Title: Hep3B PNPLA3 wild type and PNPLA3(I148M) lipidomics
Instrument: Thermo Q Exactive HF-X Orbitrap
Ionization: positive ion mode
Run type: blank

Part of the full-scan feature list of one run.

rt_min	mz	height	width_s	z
18.13	1039.9496	2.7e5	5	1
18.13	975.9425	2.5e5	5	1
18.16	561.5719	2.1e5	123	-
18.17	731.6616	2.5e5	41	-
18.20	796.7020	4.3e5	6	1
18.24	1276.3532	9.4e5	4	-
18.26	1277.3544	1.3e6	4	1
18.26	1305.3640	2.7e5	4	-
18.36	214.3741	2.1e5	6	-
18.39	760.6698	2.6e5	9	-
18.42	413.2661	2.6e5	281	-
18.56	214.3764	2.2e5	20	-
18.57	1350.3727	1.0e6	4	1
18.57	1379.3818	2.7e5	4	1
18.62	745.6971	2.3e5	52	-
18.85	1424.3910	9.3e5	4	1
18.85	1452.4045	2.8e5	4	1
18.87	214.3792	2.2e5	5	-
18.88	350.2663	3.0e5	205	-
18.93	589.6028	2.1e5	85	-
18.99	940.8843	4.1e5	6	1
18.99	760.6709	3.2e5	14	-
18.99	923.8528	3.0e5	7	1
19.07	295.2266	2.2e5	75	-
19.10	1498.4097	7.7e5	4	1
19.10	647.6250	2.1e5	41	-
19.30	1267.1561	8.1e5	6	1
19.30	1230.1677	3.2e5	5	1
19.30	214.3817	2.1e5	14	-
19.31	1250.1353	1.1e6	5	1
19.34	1573.4289	9.9e5	4	1
19.34	1572.4299	6.1e5	4	-
19.34	1602.4382	2.2e5	4	-
19.36	1222.1042	4.8e5	5	1
19.36	1239.1308	4.3e5	5	1
19.36	1565.4141	4.0e5	5	1
19.36	780.7073	2.1e5	16	-
19.40	896.7695	4.6e5	11	1
19.50	1565.4134	1.8e6	6	1
19.50	1548.3841	7.8e5	5	1
